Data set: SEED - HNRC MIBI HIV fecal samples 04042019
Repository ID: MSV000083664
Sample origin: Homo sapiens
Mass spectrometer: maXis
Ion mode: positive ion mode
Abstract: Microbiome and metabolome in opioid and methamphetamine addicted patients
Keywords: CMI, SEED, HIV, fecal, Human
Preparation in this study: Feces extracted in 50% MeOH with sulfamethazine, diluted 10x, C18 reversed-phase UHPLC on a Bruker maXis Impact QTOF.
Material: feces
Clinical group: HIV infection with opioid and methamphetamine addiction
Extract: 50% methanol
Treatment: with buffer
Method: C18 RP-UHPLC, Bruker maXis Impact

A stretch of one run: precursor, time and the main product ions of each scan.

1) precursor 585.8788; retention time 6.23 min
mass	Relative
133.087	1.00
89.061	0.58
177.114	0.50
569.322	0.34
525.295	0.31
316.190	0.26
481.271	0.25
144.078	0.24
166.092	0.23
147.082	0.21
437.241	0.20
221.141	0.16
393.215	0.15
188.105	0.14
583.318	0.14
155.101	0.12
539.289	0.11
124.082	0.11
259.210	0.10
87.046	0.10
102.069	0.10
570.326	0.10
349.189	0.10
191.108	0.09
495.262	0.09
526.299	0.09
173.098	0.08
175.100	0.07
134.091	0.07
146.095	0.06
482.272	0.06
584.321	0.06
178.118	0.06
451.239	0.05

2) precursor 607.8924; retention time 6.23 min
mass	Relative
133.087	1.00
89.061	0.62
177.114	0.52
569.322	0.28
525.295	0.28
144.079	0.25
166.092	0.24
481.269	0.19
221.141	0.18
437.242	0.16
147.082	0.16
393.216	0.12
124.082	0.12
188.105	0.11
87.045	0.11
191.108	0.10
259.209	0.10
102.069	0.10
539.289	0.09
155.101	0.09
570.327	0.09
316.190	0.09
583.318	0.09
131.071	0.08
349.190	0.08
210.118	0.08
526.299	0.07
146.096	0.06
173.098	0.05
482.275	0.05
175.099	0.05
134.091	0.05
566.344	0.05
495.265	0.05

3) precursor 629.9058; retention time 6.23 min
mass	Relative
133.087	1.00
177.114	0.61
89.061	0.54
144.078	0.31
569.322	0.26
525.295	0.24
613.349	0.24
166.092	0.24
481.269	0.21
221.140	0.18
188.105	0.18
147.082	0.14
155.101	0.12
437.240	0.11
626.403	0.10
124.082	0.10
259.208	0.10
175.098	0.09
627.346	0.09
87.046	0.09
210.119	0.09
393.215	0.08
134.091	0.08
583.317	0.08
539.293	0.08
102.069	0.08
614.349	0.07
570.325	0.07
526.299	0.07
173.097	0.07
131.071	0.06
191.109	0.06
495.265	0.06
265.170	0.06
178.117	0.05
588.363	0.05

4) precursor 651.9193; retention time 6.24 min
mass	Relative
133.088	1.00
89.061	0.60
177.114	0.45
166.092	0.24
144.079	0.23
569.323	0.23
613.351	0.21
525.296	0.18
221.140	0.16
481.269	0.14
188.105	0.14
259.208	0.12
124.083	0.11
437.240	0.10
147.082	0.10
175.100	0.09
614.352	0.08
393.214	0.08
570.329	0.07
102.069	0.07
131.072	0.07
87.046	0.07
173.099	0.07
277.218	0.07
265.167	0.07
210.119	0.06
155.100	0.06
232.132	0.06
191.109	0.06
583.318	0.06
539.286	0.05
627.346	0.05
134.092	0.05
233.192	0.05
146.095	0.05
199.127	0.05

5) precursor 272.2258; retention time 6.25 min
mass	Relative
90.056	1.00
95.087	0.23
109.102	0.11
81.071	0.08
85.103	0.06
71.087	0.05
91.059	0.03
67.056	0.03
183.177	0.03
83.087	0.03
123.118	0.02

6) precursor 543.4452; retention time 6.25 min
mass	Relative
272.226	1.00
90.056	0.88
273.229	0.18
183.177	0.14
109.103	0.04
91.059	0.04
95.087	0.03
254.215	0.02

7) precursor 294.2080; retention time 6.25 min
mass	Relative
294.208	1.00
112.039	0.25
284.191	0.08
266.184	0.06
285.196	0.06
267.185	0.05
260.164	0.05
128.006	0.04
276.197	0.04
224.143	0.04
242.156	0.04
270.178	0.03
288.191	0.03
243.165	0.03
225.150	0.03
142.993	0.03

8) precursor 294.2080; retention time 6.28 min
mass	Relative
294.207	1.00
112.038	0.27
284.193	0.15
267.188	0.07
285.196	0.05
224.142	0.05
261.176	0.03
242.154	0.03
84.959	0.03
276.203	0.03

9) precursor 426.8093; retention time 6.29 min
mass	Relative
328.184	1.00
284.194	0.79
302.204	0.77
310.173	0.65
266.182	0.45
90.056	0.43
346.195	0.24
259.161	0.21
320.218	0.17
329.189	0.16
285.198	0.15
303.208	0.14
241.150	0.14
223.140	0.10
399.223	0.10
272.226	0.09
311.177	0.08
261.177	0.07
267.185	0.06
277.174	0.06
347.200	0.05
330.188	0.04
243.168	0.04
282.176	0.04
183.179	0.04
300.190	0.04
95.086	0.04
260.163	0.03
314.166	0.03
254.215	0.03
273.225	0.03
381.211	0.03
288.189	0.03
332.174	0.03
279.188	0.03
296.159	0.03

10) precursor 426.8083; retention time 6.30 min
mass	Relative
328.183	1.00
284.193	0.94
302.205	0.75
310.173	0.73
266.182	0.63
90.057	0.44
346.193	0.26
329.186	0.22
241.149	0.20
259.162	0.17
320.217	0.16
303.207	0.15
272.226	0.13
399.221	0.11
267.185	0.11
285.198	0.11
223.139	0.10
311.176	0.09
261.176	0.09
243.167	0.06
282.178	0.06
91.060	0.05
183.175	0.05
225.153	0.05
347.194	0.04
260.166	0.04
355.231	0.04
242.154	0.04
277.172	0.04
95.087	0.04
306.198	0.03
330.186	0.03
300.185	0.03
257.145	0.03
154.934	0.02
314.172	0.02

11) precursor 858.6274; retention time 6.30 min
mass	Relative
316.190	1.00
317.193	0.16
758.485	0.06
757.483	0.02

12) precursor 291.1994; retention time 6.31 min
mass	Relative
284.192	1.00
266.182	0.65
259.160	0.22
241.151	0.18
285.196	0.18
223.140	0.16
267.181	0.13
264.171	0.12
128.003	0.10
164.024	0.09
146.013	0.09
243.169	0.09
225.154	0.08
90.057	0.08
112.037	0.08
235.062	0.08
239.131	0.08
282.174	0.07
217.051	0.06
284.156	0.06
133.020	0.06
254.216	0.06
142.989	0.05
109.991	0.05
257.150	0.05
166.056	0.05
182.033	0.05
72.961	0.05
277.176	0.04
265.164	0.04
283.184	0.04
97.993	0.04
288.188	0.04
112.006	0.04
95.087	0.04

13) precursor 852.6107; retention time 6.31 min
mass	Relative
757.482	1.00
316.190	0.97
581.392	0.86
758.486	0.40
582.395	0.29
311.130	0.26
752.526	0.20
328.185	0.20
753.529	0.11
310.174	0.08
399.222	0.07
759.489	0.07
583.400	0.06
277.220	0.05
346.195	0.05
537.400	0.05
133.087	0.04
735.499	0.04
599.403	0.04
312.134	0.03
177.115	0.03
754.529	0.03
272.225	0.03
329.186	0.03
511.421	0.02
493.410	0.02
294.208	0.02
736.497	0.02
538.404	0.02

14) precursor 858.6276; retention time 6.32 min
mass	Relative
316.190	1.00
317.193	0.16
758.484	0.06
757.481	0.02
318.196	0.02

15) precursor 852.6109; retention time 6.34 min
mass	Relative
757.481	1.00
316.190	0.87
581.392	0.63
758.484	0.39
311.130	0.31
582.400	0.28
752.525	0.17
328.184	0.14
753.528	0.08
759.486	0.07
310.173	0.07
583.404	0.06
399.222	0.06
599.402	0.04
133.088	0.04
346.195	0.04
277.218	0.04
537.399	0.04
312.134	0.03
329.189	0.03
177.113	0.03
735.495	0.03
779.462	0.03
511.421	0.02
254.214	0.02
89.061	0.02

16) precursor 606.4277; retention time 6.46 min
mass	Relative
133.087	1.00
263.203	0.96
219.177	0.86
89.061	0.47
177.113	0.39
165.093	0.36
264.205	0.30
147.082	0.28
121.066	0.27
589.396	0.26
307.230	0.25
220.179	0.24
209.119	0.15
606.428	0.14
191.107	0.14
221.138	0.14
163.114	0.13
311.127	0.10
149.097	0.09
271.155	0.08
590.404	0.07
603.358	0.07
134.090	0.07
131.071	0.07
175.100	0.07
167.106	0.07
566.344	0.07
245.189	0.06
261.219	0.06
166.094	0.05
122.071	0.05
309.201	0.05
148.086	0.05
233.190	0.05
491.294	0.05
119.050	0.04

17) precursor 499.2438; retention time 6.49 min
mass	Relative
380.205	1.00
338.158	0.68
406.184	0.46
381.209	0.27
320.148	0.24
238.104	0.16
339.161	0.16
407.188	0.12
306.133	0.07
184.075	0.07
346.126	0.06
499.242	0.06
321.151	0.05
337.150	0.04
364.137	0.04
239.108	0.03
382.214	0.03
250.104	0.03
292.153	0.03
408.192	0.03
280.154	0.03
276.121	0.02
237.097	0.02
362.193	0.02

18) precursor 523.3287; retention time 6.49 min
mass	Relative
523.330	1.00
521.226	0.38
339.291	0.12
340.296	0.04
155.011	0.03
478.280	0.03
98.985	0.02
165.092	0.02
428.165	0.02
265.254	0.02
352.288	0.02
135.118	0.02
147.081	0.02
173.020	0.01
287.146	0.01
209.112	0.01
479.286	0.01

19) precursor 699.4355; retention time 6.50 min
mass	Relative
699.436	1.00
697.416	0.15
625.412	0.04
277.221	0.03
177.113	0.03
697.338	0.02
605.345	0.02

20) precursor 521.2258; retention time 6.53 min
mass	Relative
519.305	1.00
233.192	0.79
133.086	0.75
459.254	0.71
121.065	0.69
407.208	0.53
165.092	0.46
277.218	0.42
451.235	0.42
177.112	0.37
521.226	0.37
147.083	0.36
495.262	0.34
104.109	0.32
89.062	0.29
460.257	0.28
363.186	0.26
313.278	0.24
234.195	0.23
408.214	0.22
166.093	0.20
146.983	0.20
221.141	0.17
452.237	0.15
478.287	0.15
144.078	0.15
287.152	0.15
102.069	0.13

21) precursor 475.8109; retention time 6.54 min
mass	Relative
121.066	1.00
233.193	0.76
133.087	0.70
89.061	0.52
165.093	0.38
451.235	0.37
277.219	0.35
177.114	0.35
407.210	0.35
147.082	0.31
363.182	0.21
144.078	0.13
166.092	0.13
149.098	0.12
93.070	0.11
287.149	0.10
234.197	0.10
452.239	0.10
339.293	0.10
122.068	0.10
135.083	0.09
102.069	0.09
463.263	0.09
199.096	0.09
419.234	0.09
163.113	0.09
408.212	0.09

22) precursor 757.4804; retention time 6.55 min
mass	Relative
757.481	1.00
754.530	0.01
133.087	0.01
278.223	0.01
277.219	0.01
233.192	0.01

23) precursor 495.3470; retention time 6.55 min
mass	Relative
493.320	1.00
184.075	0.38
121.066	0.30
233.192	0.24
133.087	0.23
89.061	0.17
165.093	0.11
407.208	0.10
277.220	0.10
177.114	0.09
451.237	0.09
104.108	0.09
147.082	0.08
363.181	0.05
102.069	0.04
475.279	0.03
124.081	0.03
135.083	0.03
93.071	0.03
144.079	0.03
87.046	0.03
149.096	0.03
234.196	0.03
380.206	0.03
125.002	0.03
122.069	0.03
221.139	0.03
233.073	0.02
452.240	0.02

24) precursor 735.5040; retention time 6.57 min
mass	Relative
277.221	1.00
133.088	0.89
233.194	0.79
89.062	0.43
177.115	0.37
165.094	0.25
278.225	0.21
121.067	0.21
147.083	0.20
234.198	0.15
259.211	0.12
321.249	0.12
149.099	0.11
131.073	0.10
175.100	0.10
87.046	0.09
209.121	0.09
221.142	0.08
191.110	0.08
134.092	0.06
735.503	0.06
193.126	0.05
275.242	0.05
163.115	0.05
303.238	0.05
211.137	0.05
167.109	0.04
235.137	0.04
265.169	0.03
255.164	0.03
178.119	0.03
247.210	0.03
135.083	0.03
166.097	0.03
623.376	0.03
148.087	0.03

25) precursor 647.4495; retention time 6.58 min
mass	Relative
277.221	1.00
233.194	0.95
133.088	0.76
89.062	0.42
165.094	0.32
121.067	0.31
177.115	0.28
147.083	0.25
278.225	0.21
234.198	0.18
149.099	0.11
209.121	0.10
259.210	0.09
321.248	0.08
87.046	0.07
191.110	0.06
163.114	0.06
134.092	0.06
131.073	0.05
175.100	0.05
221.142	0.05
193.126	0.04
275.242	0.04
167.109	0.04
135.083	0.04
166.097	0.04
211.136	0.04
303.237	0.03
535.321	0.03
647.449	0.03
148.086	0.03
122.070	0.03
178.119	0.03
235.137	0.03
247.210	0.02
119.051	0.02

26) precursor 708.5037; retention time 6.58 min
mass	Relative
277.221	1.00
133.088	0.94
233.194	0.71
708.503	0.60
177.115	0.45
89.062	0.41
691.476	0.35
165.094	0.26
278.225	0.21
121.067	0.18
147.083	0.18
321.249	0.16
692.480	0.15
221.142	0.12
234.198	0.12
209.121	0.11
259.211	0.10
175.100	0.09
131.073	0.09
191.110	0.09
579.348	0.08
149.099	0.08
87.046	0.07
134.092	0.07
265.169	0.07
303.237	0.06
211.136	0.06
167.109	0.05
235.138	0.04
178.119	0.04
193.126	0.04
163.115	0.04
309.197	0.04
275.242	0.04
693.482	0.04
387.229	0.04

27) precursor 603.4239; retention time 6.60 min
mass	Relative
233.195	1.00
277.222	0.93
133.089	0.69
89.062	0.43
121.067	0.38
165.094	0.35
147.083	0.27
177.116	0.24
278.226	0.20
234.198	0.19
149.099	0.12
209.121	0.11
259.211	0.07
321.249	0.07
163.115	0.06
87.046	0.05
191.110	0.05
134.092	0.05
135.083	0.04
166.098	0.04
491.296	0.04
221.143	0.04
131.073	0.04
122.071	0.04
193.126	0.04
167.110	0.03
148.087	0.03
175.101	0.03
275.243	0.03
211.137	0.03
119.052	0.03
159.120	0.03
603.424	0.03
119.088	0.02
178.120	0.02
90.065	0.02

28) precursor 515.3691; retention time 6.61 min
mass	Relative
233.195	1.00
277.222	0.65
121.067	0.62
133.089	0.47
165.094	0.44
89.062	0.38
147.083	0.31
234.198	0.18
278.225	0.14
177.117	0.13
209.121	0.13
149.099	0.11
403.241	0.07
122.071	0.07
163.115	0.06
166.098	0.06
135.083	0.05
93.072	0.04
119.051	0.04
134.092	0.04
159.120	0.04
119.088	0.04
148.087	0.03
259.211	0.03
150.070	0.03
321.249	0.03
87.046	0.03
135.119	0.03
191.110	0.03
149.136	0.03
315.187	0.02
91.057	0.02

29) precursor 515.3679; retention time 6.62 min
mass	Relative
233.194	1.00
277.221	0.67
121.067	0.63
133.088	0.46
165.094	0.45
89.062	0.37
147.083	0.30
234.198	0.19
278.225	0.15
177.116	0.14
209.121	0.13
149.099	0.11
403.240	0.07
163.115	0.06
122.070	0.06
135.083	0.05
166.097	0.05
93.072	0.04
148.086	0.04
119.051	0.04
159.120	0.04
134.091	0.04
119.087	0.04
259.210	0.03
321.249	0.03
150.070	0.03
191.110	0.03
135.119	0.03
87.046	0.03
91.057	0.02
315.186	0.02
149.135	0.02
90.065	0.02

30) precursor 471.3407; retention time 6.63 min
mass	Relative
233.194	1.00
121.067	0.94
165.094	0.57
277.221	0.56
133.088	0.41
89.062	0.38
147.083	0.34
234.198	0.19
209.121	0.13
278.225	0.13
359.213	0.11
149.098	0.11
177.119	0.11
122.070	0.10
93.072	0.08
166.097	0.07
163.115	0.07
135.083	0.07
150.070	0.05
119.051	0.05
119.087	0.05
148.087	0.05
159.120	0.04
135.119	0.04
91.056	0.03
271.159	0.03
134.092	0.03
118.080	0.03
103.056	0.03
149.135	0.03
315.186	0.03
360.216	0.02
217.174	0.02
210.125	0.02
